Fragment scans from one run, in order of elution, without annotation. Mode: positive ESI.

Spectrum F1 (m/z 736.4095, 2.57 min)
<peaks>
[736.4153,100]
[177.1110,21]
[133.0850,19]
[430.3356,12]
[733.4116,10]
[221.1401,6]
[89.0584,5]
[188.1033,4]
[124.0800,4]
[144.0779,3]
[222.1430,3]
[180.1029,3]
[283.1729,3]
[87.0459,3]
[178.1187,3]
[309.1913,2]
[733.8998,2]
[210.1163,2]
[265.1623,2]
[369.1451,2]
[265.0619,2]
[734.3052,2]
</peaks>

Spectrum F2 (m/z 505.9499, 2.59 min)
<peaks>
[133.0865,100]
[177.1122,72]
[89.0595,57]
[309.0893,43]
[221.1399,28]
[251.0784,15]
[207.0539,15]
[291.0764,14]
[124.0821,14]
[243.1214,11]
[419.2271,11]
[437.2373,10]
[481.2653,10]
[283.1737,10]
[233.0702,9]
[180.1005,9]
[321.1158,9]
[479.2488,8]
[255.0801,8]
[327.1006,8]
[189.0408,8]
[281.0933,8]
</peaks>

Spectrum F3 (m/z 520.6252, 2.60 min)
<peaks>
[133.0847,100]
[177.1127,94]
[221.1382,36]
[89.0596,35]
[174.0723,23]
[144.0776,22]
[283.1772,21]
[393.2083,18]
[375.1961,17]
[251.0803,17]
[294.1143,16]
[481.2574,14]
[134.0891,13]
[331.1765,13]
[196.0877,13]
[277.0952,13]
[207.0540,12]
[199.0951,11]
[233.0717,11]
[435.2284,10]
[189.0450,10]
[400.1541,10]
</peaks>

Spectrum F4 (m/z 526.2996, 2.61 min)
<peaks>
[133.0850,100]
[177.1116,67]
[294.1122,33]
[221.1364,28]
[89.0582,26]
[481.2636,26]
[401.1843,24]
[144.0772,23]
[107.0481,20]
[393.2089,20]
[400.1510,20]
[188.1033,19]
[188.0717,19]
[146.0942,18]
[251.0795,18]
[437.2328,17]
[349.1879,15]
[277.1002,14]
[233.0710,14]
[479.2524,13]
[236.1085,13]
[134.0886,13]
</peaks>

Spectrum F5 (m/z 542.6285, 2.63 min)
<peaks>
[542.6339,100]
[540.9634,41]
[156.0755,38]
[133.0850,37]
[177.1126,35]
[540.6297,25]
[510.3348,21]
[492.3242,19]
[528.3486,14]
[144.0755,13]
[251.0811,12]
[188.1028,12]
[277.0979,12]
[110.0709,12]
[89.0584,11]
[207.0529,10]
[166.0902,10]
[525.2893,10]
[337.2535,9]
[182.0608,9]
[218.0991,8]
[233.0712,7]
</peaks>

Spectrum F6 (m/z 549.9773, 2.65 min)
<peaks>
[133.0850,100]
[177.1113,56]
[89.0583,40]
[221.1375,32]
[144.0771,24]
[547.3613,17]
[156.0767,16]
[174.0729,14]
[166.0887,12]
[283.1772,11]
[157.0776,10]
[331.1709,10]
[511.3336,9]
[102.0659,9]
[481.2596,9]
[251.0821,8]
[277.0916,8]
[525.2943,8]
[199.0955,7]
[152.0601,7]
[188.1031,7]
[243.1205,7]
</peaks>

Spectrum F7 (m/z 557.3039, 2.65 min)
<peaks>
[133.0854,100]
[177.1127,85]
[557.3077,83]
[144.0773,37]
[555.6377,28]
[221.1375,26]
[89.0587,25]
[555.3060,17]
[188.1021,17]
[277.0965,15]
[166.0898,15]
[525.2853,14]
[419.2226,12]
[393.2118,11]
[233.0695,10]
[251.0813,10]
[481.2580,10]
[305.1591,10]
[177.0563,10]
[523.2701,10]
[138.0336,10]
[437.2380,9]
</peaks>

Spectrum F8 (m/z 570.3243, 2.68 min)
<peaks>
[133.0848,100]
[177.1114,76]
[221.1386,21]
[144.0758,20]
[89.0583,18]
[437.2347,16]
[481.2651,15]
[393.2092,14]
[525.2921,11]
[349.1825,11]
[188.1051,10]
[134.0882,10]
[331.1736,10]
[287.1469,9]
[146.0937,9]
[166.0901,8]
[131.0694,8]
[261.1342,6]
[463.2466,6]
[102.0664,6]
[283.1724,6]
[190.1215,6]
</peaks>

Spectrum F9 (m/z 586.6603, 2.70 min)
<peaks>
[133.0858,100]
[177.1129,81]
[586.6565,22]
[144.0783,22]
[221.1398,20]
[89.0573,18]
[569.3174,15]
[481.2604,14]
[393.2052,14]
[558.0185,14]
[525.2855,13]
[188.1043,12]
[102.0664,12]
[146.0938,12]
[166.0916,11]
[287.1468,11]
[567.3022,10]
[124.0819,9]
[437.2387,9]
[277.0945,9]
[349.1849,9]
[419.2278,8]
</peaks>

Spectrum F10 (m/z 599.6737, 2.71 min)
<peaks>
[133.0854,100]
[177.1117,73]
[221.1364,39]
[89.0587,36]
[599.6665,29]
[144.0773,28]
[188.1046,28]
[166.0895,23]
[210.1165,20]
[569.3148,17]
[146.0909,16]
[471.2734,14]
[393.2067,14]
[277.0957,14]
[437.2355,14]
[331.1776,12]
[265.1609,11]
[207.0500,11]
[472.2760,10]
[251.0829,10]
[523.2823,10]
[287.1490,10]
</peaks>

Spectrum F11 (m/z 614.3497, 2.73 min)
<peaks>
[133.0853,100]
[177.1128,94]
[221.1393,33]
[144.0766,26]
[89.0603,20]
[188.1029,18]
[283.1758,15]
[305.1644,14]
[569.3160,14]
[437.2380,13]
[166.0892,13]
[168.1032,12]
[331.1711,12]
[134.0905,10]
[87.0419,9]
[349.1797,9]
[102.0674,9]
[525.2859,9]
[131.0679,8]
[481.2602,8]
[309.1959,8]
[611.3359,7]
</peaks>

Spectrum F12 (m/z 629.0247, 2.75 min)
<peaks>
[133.0846,100]
[177.1123,67]
[144.0771,24]
[89.0586,19]
[221.1370,19]
[188.1048,16]
[201.0552,14]
[294.1169,13]
[199.0929,13]
[87.0424,13]
[437.2326,13]
[166.0871,12]
[400.1500,12]
[525.2908,12]
[123.0386,12]
[283.1683,12]
[265.1670,12]
[627.3104,11]
[121.0627,10]
[149.0593,10]
[113.0560,9]
[377.1695,9]
</peaks>

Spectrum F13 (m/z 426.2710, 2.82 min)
<peaks>
[301.1909,100]
[426.2767,35]
[302.1944,25]
[300.1804,14]
[180.1024,9]
[303.1729,6]
[272.1531,6]
[122.0965,5]
[126.0893,5]
[166.0862,4]
[286.1773,3]
[159.1139,3]
[150.0890,3]
[285.1741,3]
[227.1535,3]
[136.1101,2]
[410.3056,2]
[107.0825,2]
[339.2230,2]
[287.1408,2]
[313.1293,2]
[233.0641,2]
</peaks>

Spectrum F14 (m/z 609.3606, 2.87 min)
<peaks>
[484.2800,100]
[359.1971,81]
[609.3661,45]
[180.1040,34]
[485.2812,22]
[482.1500,16]
[360.2050,14]
[126.0912,12]
[303.1685,8]
[358.1873,8]
[319.1663,6]
[166.0833,6]
[136.1098,6]
[486.2785,6]
[271.2073,5]
[259.1776,5]
[361.2006,5]
[487.2748,5]
[285.1569,4]
[273.1349,4]
[607.2844,4]
[182.0816,4]
</peaks>

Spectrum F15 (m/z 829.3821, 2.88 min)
<peaks>
[250.1553,100]
[310.1873,19]
[338.1882,19]
[829.3824,16]
[251.1549,10]
[120.0830,8]
[356.1972,7]
[723.3544,7]
[222.1587,7]
[293.1364,6]
[309.1246,6]
[146.0591,6]
[312.2042,5]
[207.1075,5]
[474.2008,5]
[426.1933,5]
[483.2444,5]
[405.2043,5]
[475.2050,5]
[827.3568,4]
[194.1415,4]
[357.2006,4]
</peaks>

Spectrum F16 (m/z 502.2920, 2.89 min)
<peaks>
[382.3477,100]
[502.2977,30]
[383.3510,27]
[345.1414,14]
[343.1299,9]
[113.9644,8]
[382.2775,7]
[226.1090,7]
[377.1406,7]
[346.1519,6]
[331.2148,5]
[363.1626,5]
[126.0925,5]
[349.1420,5]
[151.1095,5]
[223.1012,5]
[123.0399,5]
[204.0615,5]
[145.1014,4]
[297.1145,4]
[323.0989,4]
[379.1437,4]
</peaks>

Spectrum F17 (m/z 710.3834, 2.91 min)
<peaks>
[585.3052,100]
[586.3046,29]
[708.3741,28]
[293.1285,27]
[460.2212,26]
[708.4316,21]
[386.1822,18]
[584.3115,15]
[459.2182,15]
[511.2720,14]
[525.2803,12]
[458.2642,12]
[180.1031,12]
[587.3135,12]
[512.2842,10]
[583.3501,10]
[294.1304,10]
[295.0859,9]
[400.1970,9]
[583.2913,9]
[458.2054,8]
[147.0388,8]
</peaks>

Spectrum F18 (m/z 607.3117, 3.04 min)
<peaks>
[464.2190,100]
[315.0497,81]
[465.2243,78]
[299.1392,36]
[168.1028,30]
[589.3011,28]
[421.2378,27]
[466.2328,26]
[301.1617,21]
[573.3442,19]
[180.1007,18]
[480.1315,18]
[448.2578,17]
[316.0562,15]
[348.2117,14]
[406.2097,12]
[346.1844,11]
[405.2076,10]
[447.2306,10]
[590.3074,9]
[392.1984,9]
[481.1339,8]
</peaks>

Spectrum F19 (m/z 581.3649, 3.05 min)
<peaks>
[422.2412,100]
[423.2518,81]
[424.2567,81]
[300.1841,71]
[549.3433,40]
[299.1766,32]
[425.2629,27]
[547.3295,23]
[394.2059,18]
[550.3514,18]
[548.3310,13]
[329.1837,12]
[426.2646,9]
[385.1272,9]
[579.3423,9]
[581.3567,9]
[406.2585,8]
[301.1846,7]
[227.1549,6]
[424.1796,6]
[241.0828,6]
[257.1668,6]
</peaks>

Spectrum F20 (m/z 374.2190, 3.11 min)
<peaks>
[250.1475,100]
[249.1404,69]
[235.1217,37]
[221.1059,36]
[251.1532,26]
[220.0938,10]
[236.1272,6]
[177.0558,5]
[247.9282,5]
[149.0934,4]
[271.9323,4]
[121.0635,4]
[313.9401,4]
[372.2024,4]
[150.0494,4]
[161.1310,4]
[124.0768,4]
[229.9208,4]
[333.1516,4]
[124.9049,4]
[154.0462,4]
[107.0686,3]
</peaks>

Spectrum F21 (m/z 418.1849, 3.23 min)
<peaks>
[244.0949,100]
[289.1314,60]
[130.0640,37]
[245.0974,14]
[298.1665,8]
[168.1010,7]
[187.0720,7]
[225.1622,6]
[107.0841,5]
[119.0495,5]
[143.0842,5]
[274.1031,5]
[295.1429,5]
[109.1012,4]
[197.1302,4]
[242.1166,4]
[416.3370,4]
[257.1872,4]
[169.0972,4]
[157.0991,4]
[224.1195,4]
[137.0413,4]
</peaks>

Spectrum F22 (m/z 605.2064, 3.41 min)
<peaks>
[480.1285,100]
[481.1333,25]
[315.0489,24]
[406.0909,8]
[479.1169,8]
[126.0904,5]
[482.1259,4]
[407.0909,4]
[316.0513,4]
[168.0996,3]
[478.1093,2]
[150.0874,2]
[480.2473,2]
[289.1538,2]
</peaks>

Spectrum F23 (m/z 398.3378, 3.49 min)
<peaks>
[398.3415,100]
[98.0957,1]
</peaks>

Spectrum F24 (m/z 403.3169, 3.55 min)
<peaks>
[401.3601,100]
[400.3572,88]
[145.1016,5]
[385.3066,5]
[213.1621,4]
[147.1168,4]
[157.1020,4]
[241.1931,4]
[161.1310,4]
[159.1153,3]
[187.1483,3]
[171.1130,3]
[133.0998,3]
[185.1303,3]
[105.0659,3]
[253.1929,3]
[107.0831,3]
[254.1990,3]
[95.0847,2]
[201.1667,2]
[98.0943,2]
[227.1734,2]
</peaks>

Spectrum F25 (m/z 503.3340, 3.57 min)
<peaks>
[255.1851,100]
[256.1909,33]
[379.2632,12]
[380.2677,7]
[257.1974,6]
[503.3376,5]
[378.2579,5]
</peaks>

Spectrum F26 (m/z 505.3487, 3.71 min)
<peaks>
[256.1932,100]
[255.1854,93]
[381.2762,14]
[257.1935,13]
[505.3539,11]
[503.3420,9]
[380.2628,9]
[382.2741,6]
[378.2580,5]
[379.2615,4]
[126.0922,4]
[149.1007,4]
[471.3476,3]
[159.1208,3]
[240.1612,3]
[145.1008,3]
[241.1635,3]
[187.1486,3]
[95.0874,3]
[257.1189,2]
[189.1649,2]
[314.2109,2]
</peaks>

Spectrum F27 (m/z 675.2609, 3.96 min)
<peaks>
[675.2656,100]
[660.2357,16]
[661.2460,8]
[662.2469,5]
[644.2458,4]
[617.2335,4]
[555.2004,3]
[645.2509,3]
[128.0713,3]
[297.1232,3]
[657.2567,3]
[556.2187,3]
[510.1897,3]
[645.1880,2]
[643.2340,2]
[368.1182,2]
[350.1701,2]
[229.0818,2]
[283.1476,2]
[381.1228,2]
[569.2006,2]
[203.1090,2]
</peaks>

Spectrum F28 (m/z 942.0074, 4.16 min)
<peaks>
[500.2169,100]
[387.1322,87]
[613.3071,59]
[290.0817,45]
[472.2192,41]
[614.3065,29]
[260.1566,21]
[359.1361,18]
[270.1790,16]
[143.1202,16]
[501.2232,15]
[203.1427,15]
[388.1339,15]
[511.3024,14]
[341.2162,14]
[483.2924,14]
[700.3375,12]
[582.3175,12]
[585.3001,11]
[242.1539,11]
[753.3586,11]
[483.2044,11]
</peaks>

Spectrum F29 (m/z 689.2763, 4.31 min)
<peaks>
[689.2825,100]
[658.2629,22]
[657.2501,14]
[659.2727,11]
[671.2822,10]
[672.2739,10]
[556.2021,7]
[660.2664,6]
[602.0231,6]
[673.2664,5]
[497.1754,4]
[316.2931,4]
[558.2033,4]
[661.2576,4]
[622.0150,3]
[541.0040,3]
[557.2080,3]
[414.2687,3]
[329.1642,3]
[413.2209,3]
[498.1699,3]
[631.2238,3]
</peaks>

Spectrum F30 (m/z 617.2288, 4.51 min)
<peaks>
[617.2318,100]
[283.0188,98]
[540.0090,51]
[337.2740,47]
[300.9888,31]
[282.9870,25]
[477.9892,22]
[317.1724,21]
[335.1950,21]
[264.9656,17]
[558.0285,16]
[557.2013,15]
[413.9777,13]
[123.0802,10]
[161.0112,9]
[143.0006,9]
[297.1739,9]
[318.1916,9]
[213.1127,8]
[95.0794,8]
[340.1678,8]
[223.0950,8]
</peaks>

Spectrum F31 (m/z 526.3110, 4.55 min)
<peaks>
[309.2578,100]
[145.1017,43]
[355.2633,42]
[310.2602,24]
[213.1645,17]
[199.1467,17]
[337.2538,16]
[215.1821,14]
[149.1300,12]
[147.1156,12]
[201.1619,11]
[159.1181,11]
[356.2644,9]
[161.1320,7]
[245.1547,7]
[227.1404,7]
[319.2458,6]
[259.1660,6]
[526.3143,6]
[227.1807,6]
[241.1970,6]
[338.2554,5]
</peaks>

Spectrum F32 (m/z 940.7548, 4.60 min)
<peaks>
[187.1074,100]
[129.0994,14]
[209.0936,11]
[188.1125,8]
[298.1375,7]
[499.2881,5]
[500.2853,4]
[181.0936,4]
[316.1486,3]
[86.0943,3]
[646.3616,3]
[197.1290,3]
[136.0760,3]
[720.3525,3]
[849.3876,3]
[242.1824,3]
[200.1390,3]
[647.3594,3]
[481.2865,2]
[244.0918,2]
[102.0538,2]
[428.2509,2]
</peaks>

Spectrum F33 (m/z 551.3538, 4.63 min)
<peaks>
[180.1028,100]
[136.1122,38]
[259.1825,29]
[181.1053,18]
[549.4396,12]
[300.1855,11]
[165.0884,9]
[549.3140,9]
[301.1879,9]
[426.2808,8]
[311.2488,6]
[532.4193,6]
[467.2439,6]
[293.1389,6]
[531.4130,6]
[265.1131,5]
[172.9482,5]
[267.2113,5]
[411.1123,5]
[511.2008,5]
[427.2713,5]
[93.0710,5]
</peaks>

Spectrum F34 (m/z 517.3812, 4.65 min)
<peaks>
[517.3845,100]
[184.0732,63]
[487.3756,18]
[515.3741,10]
[488.3774,10]
[104.1072,7]
[264.2705,5]
[105.1045,3]
[184.0390,3]
[467.2711,3]
[500.3057,3]
[185.0742,3]
[93.0695,2]
[499.3352,2]
[161.1373,2]
[396.2151,2]
[485.3445,2]
[124.9912,2]
[109.0985,2]
[131.0866,2]
[141.0664,2]
[146.9789,2]
</peaks>

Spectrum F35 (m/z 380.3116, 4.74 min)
<peaks>
[167.0969,100]
[143.0861,82]
[180.1034,55]
[194.1125,49]
[133.1028,42]
[318.2812,41]
[313.2043,38]
[339.2280,34]
[145.0189,32]
[299.1642,31]
[355.1795,31]
[191.0931,31]
[205.0842,30]
[119.0466,30]
[278.2220,29]
</peaks>

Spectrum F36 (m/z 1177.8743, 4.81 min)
<peaks>
[357.2791,100]
[358.2824,24]
[375.2896,16]
[785.5936,9]
[339.2684,6]
[786.5969,4]
[376.2932,4]
[359.2863,3]
</peaks>

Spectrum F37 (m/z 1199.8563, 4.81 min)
<peaks>
[415.2823,100]
[416.2858,25]
[807.5737,11]
[808.5800,5]
[433.2928,5]
[417.2891,3]
</peaks>

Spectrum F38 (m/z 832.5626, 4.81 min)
<peaks>
[299.2582,100]
[440.2778,55]
[422.2659,19]
[300.2618,19]
[441.2827,13]
[379.2253,9]
[155.0107,6]
[216.0628,5]
[268.2640,5]
[423.2704,5]
[357.2798,3]
[229.0483,2]
[437.1935,2]
[401.3409,2]
[380.2287,2]
[442.2787,2]
</peaks>

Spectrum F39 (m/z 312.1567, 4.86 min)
<peaks>
[169.0646,100]
[141.0695,85]
[227.0707,43]
[197.0595,32]
[199.0764,21]
[131.0484,17]
[170.0677,15]
[142.0731,8]
[103.0524,6]
[138.0927,4]
[198.0623,4]
[161.0595,4]
[200.0807,4]
[115.0524,3]
[228.0721,3]
[159.0442,3]
[112.0742,3]
[187.0768,2]
</peaks>

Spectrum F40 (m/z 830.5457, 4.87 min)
<peaks>
[299.2579,100]
[440.2768,45]
[300.2603,16]
[422.2647,16]
[379.2197,8]
[441.2836,7]
[216.0657,6]
[155.0114,6]
[268.2627,6]
[198.0512,3]
[423.2755,3]
[299.2047,3]
[442.2826,2]
</peaks>

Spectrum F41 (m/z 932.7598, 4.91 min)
<peaks>
[187.1066,100]
[371.1387,32]
[484.2246,25]
[209.0941,15]
[129.1032,15]
[597.3008,13]
[499.2881,10]
[298.1413,10]
[242.1869,10]
[494.3268,9]
[316.1526,9]
[188.1031,8]
[181.0918,7]
[485.2202,6]
[481.2751,6]
[341.2178,6]
[456.2148,6]
[720.3317,6]
[826.4064,5]
[203.1421,5]
[242.1502,5]
[412.2496,5]
</peaks>

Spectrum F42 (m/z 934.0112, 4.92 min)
<peaks>
[187.1081,100]
[484.2268,49]
[371.1382,44]
[597.3075,30]
[485.2268,24]
[456.2242,18]
[171.1136,17]
[209.0927,15]
[188.1120,15]
[129.1013,14]
[343.1434,11]
[499.2843,11]
[298.1363,10]
[684.3360,9]
[203.1367,8]
[274.0843,8]
[316.1512,8]
[341.2189,7]
[359.2260,7]
[598.3224,7]
[143.1195,7]
[738.3669,7]
</peaks>

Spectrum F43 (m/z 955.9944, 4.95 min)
<peaks>
[334.1406,100]
[335.1432,22]
[953.5013,16]
[183.1487,15]
[954.0059,14]
[371.1393,13]
[952.9880,11]
[955.9976,11]
[484.2190,10]
[274.0875,8]
[484.1968,6]
[187.1043,6]
[372.1378,6]
[439.2012,6]
[184.0746,5]
[494.2979,5]
[326.1204,5]
[480.2315,5]
[503.2513,5]
[598.3071,5]
[104.0546,5]
[309.1670,5]
</peaks>

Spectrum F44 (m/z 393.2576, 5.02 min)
<peaks>
[353.1707,100]
[307.1667,47]
[393.2622,23]
[354.1750,18]
[285.1870,15]
[267.1772,13]
[308.1684,11]
[371.1834,10]
[286.1917,7]
[215.1094,5]
[197.1328,5]
[191.1086,5]
[309.1841,5]
[243.1357,4]
[197.1027,4]
[149.0209,4]
[359.1564,4]
[322.6765,4]
[307.1254,3]
[175.0486,3]
[254.1798,3]
[353.0991,3]
</peaks>

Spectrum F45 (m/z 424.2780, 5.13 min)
<peaks>
[252.2693,100]
[270.2784,29]
[253.2721,17]
[126.0534,13]
[322.3148,9]
[315.1602,8]
[109.0994,8]
[155.0101,7]
[161.1351,7]
[173.1024,7]
[189.1694,6]
[108.0429,6]
[406.2707,6]
[422.2772,5]
[355.2235,5]
[173.1302,5]
[98.9846,5]
[240.0988,5]
[199.1482,4]
[205.1244,4]
[121.0998,4]
[350.2578,4]
</peaks>

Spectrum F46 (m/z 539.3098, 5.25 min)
<peaks>
[483.2494,100]
[104.1059,44]
[146.9821,20]
[337.2745,20]
[184.0741,11]
[337.2065,8]
[473.2020,6]
[502.3282,6]
[484.2522,5]
[439.2210,4]
[319.1949,4]
[216.9783,3]
[537.2984,3]
[86.0935,3]
[474.1996,2]
[240.1010,2]
[455.1890,2]
[503.3295,2]
</peaks>

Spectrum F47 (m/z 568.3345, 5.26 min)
<peaks>
[184.0733,100]
[507.2480,20]
[104.1059,18]
[508.2533,7]
[568.3397,6]
[146.9801,6]
[185.0757,6]
[124.9982,4]
[86.0944,3]
[258.1125,3]
[509.2545,2]
</peaks>

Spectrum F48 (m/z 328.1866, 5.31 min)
<peaks>
[131.0479,100]
[103.0527,48]
[132.0513,21]
[161.0613,16]
[185.0598,7]
[91.0519,6]
[157.0673,6]
[135.0390,6]
[152.1018,5]
[100.0795,5]
[129.0661,4]
[92.0396,4]
</peaks>

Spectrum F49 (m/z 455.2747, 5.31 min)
<peaks>
[313.2731,100]
[155.0100,91]
[314.2763,34]
[98.9818,21]
[282.2771,12]
[257.2472,12]
[203.1779,9]
[156.0146,7]
[109.1012,6]
[240.2433,5]
[147.1186,5]
[119.0812,5]
[239.2384,5]
[201.1625,5]
[187.1450,4]
[283.2893,4]
[133.1051,4]
[315.2742,4]
[159.1271,4]
[314.2398,3]
[221.2218,3]
[163.1501,3]
</peaks>

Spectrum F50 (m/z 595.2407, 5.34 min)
<peaks>
[595.2454,100]
[282.9783,52]
[300.9904,46]
[331.2155,23]
[264.9687,22]
[313.2081,19]
[182.9951,14]
[369.2319,12]
[246.9619,11]
[357.0209,9]
[242.9824,9]
[375.0280,8]
[535.2253,7]
[219.0170,7]
[339.2932,6]
[370.2301,5]
[577.2360,5]
[179.0227,5]
[467.1959,5]
[301.9957,5]
[144.9781,4]
[302.9927,4]
</peaks>

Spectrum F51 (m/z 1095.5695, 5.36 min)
<peaks>
[539.2883,100]
[239.2377,33]
[540.2922,26]
[537.3031,26]
[313.2737,15]
[538.3102,10]
[541.2912,9]
[191.0009,7]
[240.2404,6]
[209.0108,4]
[127.0369,3]
[265.0389,3]
[111.0424,3]
[355.2864,3]
[314.2781,2]
</peaks>

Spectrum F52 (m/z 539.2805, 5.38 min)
<peaks>
[537.3063,100]
[190.9996,17]
[109.0276,10]
[537.2571,10]
[313.2739,10]
[151.0034,6]
[111.0459,6]
[172.9902,5]
[239.2374,5]
[163.1469,5]
[182.0833,5]
[166.1216,4]
[307.0952,4]
[209.0177,4]
[184.0689,4]
[203.0211,4]
[146.9822,3]
[103.0422,3]
[313.1944,3]
[366.7691,3]
[137.0547,3]
[483.2518,3]
</peaks>

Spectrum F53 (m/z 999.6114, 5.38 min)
<peaks>
[437.3042,100]
[235.1342,82]
[201.1629,55]
[187.1485,52]
[391.2991,49]
[455.3147,48]
[453.3031,42]
[173.1312,37]
[481.2942,36]
[438.3137,34]
[419.2885,34]
[191.1445,32]
[439.3188,32]
[191.1770,32]
[189.1638,30]
[203.1782,30]
[247.1693,26]
[435.2875,25]
[409.3080,21]
[392.3026,20]
[175.1515,18]
[393.3174,16]
</peaks>

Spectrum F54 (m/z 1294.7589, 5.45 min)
<peaks>
[1294.7672,100]
[155.0675,27]
[416.3517,20]
[417.3582,12]
[173.0824,8]
[839.6253,7]
[838.6086,7]
[255.2156,6]
[496.3389,6]
[273.2212,6]
[249.1338,6]
[405.2684,5]
[398.3521,5]
[97.0302,5]
[423.2778,5]
[184.0686,4]
[331.1325,4]
[145.0495,4]
[177.0743,4]
[295.1010,4]
[518.3154,4]
[213.1163,4]
</peaks>

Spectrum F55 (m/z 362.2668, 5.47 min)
<peaks>
[362.2697,100]
[123.0444,39]
[339.2216,18]
[86.0931,11]
[360.2230,7]
[337.1994,7]
[137.0561,7]
[145.0687,6]
[225.0585,6]
[79.0512,6]
[132.0518,6]
[219.0273,6]
</peaks>

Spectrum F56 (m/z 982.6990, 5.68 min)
<peaks>
[496.3403,100]
[518.3230,93]
[184.0736,44]
[104.1065,37]
[497.3417,35]
[459.2487,35]
[519.3266,24]
[460.2523,6]
[478.3320,6]
[498.3514,6]
[520.3375,4]
[313.2727,3]
[86.0947,3]
[518.2328,2]
[459.1779,2]
[517.3393,2]
[155.0705,2]
</peaks>

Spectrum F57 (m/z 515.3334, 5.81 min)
<peaks>
[515.3359,100]
[497.3248,46]
[498.3309,12]
[459.2559,6]
[499.3309,4]
[123.0413,4]
[285.1011,4]
[513.3492,3]
[313.2718,3]
[480.3179,3]
[213.1637,3]
[513.3137,3]
[245.2283,3]
[479.3095,3]
[269.1393,3]
[256.2671,2]
[257.1559,2]
[263.2406,2]
[159.1144,2]
[287.0937,2]
[460.2550,2]
[211.1297,2]
</peaks>

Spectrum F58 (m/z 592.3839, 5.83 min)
<peaks>
[217.1304,100]
[592.3900,43]
[199.1202,15]
[218.1321,13]
[182.0931,13]
[200.1044,12]
[115.0838,6]
[320.1350,6]
[157.0986,5]
[261.0912,4]
[154.0970,4]
[112.0819,4]
[95.0597,4]
[158.0841,4]
[274.1354,4]
[321.1373,3]
[175.1171,3]
[202.0563,2]
[273.1374,2]
[242.1706,2]
[367.2852,2]
[297.1595,2]
</peaks>

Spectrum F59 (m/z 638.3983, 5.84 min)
<peaks>
[134.0591,100]
[152.0703,74]
[636.4124,8]
[153.0731,8]
[205.1612,8]
[135.0583,7]
[106.0611,6]
[203.1459,6]
[273.1877,5]
[451.3289,5]
[185.1301,5]
[231.1392,4]
[121.1021,4]
[184.0763,4]
[635.3952,4]
[475.2201,4]
[161.1307,4]
[135.0812,4]
[105.0686,4]
[199.1469,3]
[343.2224,3]
[147.0430,3]
</peaks>

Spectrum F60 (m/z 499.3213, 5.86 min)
<peaks>
[184.0737,100]
[459.2462,23]
[337.2717,18]
[469.3654,13]
[104.1053,13]
[496.3388,9]
[415.3176,8]
[339.2860,8]
[124.9972,8]
[264.2679,8]
[185.0770,8]
[497.3640,6]
[184.0036,6]
[202.0173,6]
[95.0861,5]
[161.1292,5]
[338.2795,5]
[475.2173,5]
[219.1433,4]
[497.3255,4]
[165.0996,4]
[460.2520,4]
</peaks>

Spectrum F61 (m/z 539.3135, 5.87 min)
<peaks>
[539.3198,100]
[184.0736,23]
[203.0575,6]
[104.1051,6]
[337.2042,6]
[185.0823,6]
[353.2351,6]
[124.9960,5]
[199.1061,5]
[353.0403,5]
[206.1990,4]
[203.0278,4]
[496.3442,4]
[95.0743,4]
[91.0467,4]
[119.0165,4]
[170.1112,4]
</peaks>

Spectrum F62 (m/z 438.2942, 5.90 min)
<peaks>
[266.2850,100]
[284.2964,24]
[267.2875,22]
[155.0093,6]
[438.2986,6]
[364.2596,5]
[285.2948,3]
[98.9825,3]
[159.1178,3]
[420.2814,3]
[95.0838,3]
[177.1630,2]
[380.3184,2]
[131.0819,2]
</peaks>

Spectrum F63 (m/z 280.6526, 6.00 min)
<peaks>
[184.0720,100]
[216.9787,44]
[104.1053,42]
[190.9637,33]
[136.9303,28]
[124.9989,28]
[112.9899,24]
[162.9463,21]
[180.9581,20]
[172.9488,19]
[86.0967,16]
[154.9423,16]
[198.9711,15]
[228.9784,15]
[192.9556,14]
[131.0016,12]
[163.0148,11]
[210.9669,10]
[135.9227,10]
[118.9201,10]
[95.0841,8]
[149.0108,7]
</peaks>

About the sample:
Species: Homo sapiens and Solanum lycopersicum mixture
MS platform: maXis
Material: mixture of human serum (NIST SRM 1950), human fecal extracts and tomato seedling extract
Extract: 70/30 methanol/water, SPE Oasis HLB
Serum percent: 20
Project: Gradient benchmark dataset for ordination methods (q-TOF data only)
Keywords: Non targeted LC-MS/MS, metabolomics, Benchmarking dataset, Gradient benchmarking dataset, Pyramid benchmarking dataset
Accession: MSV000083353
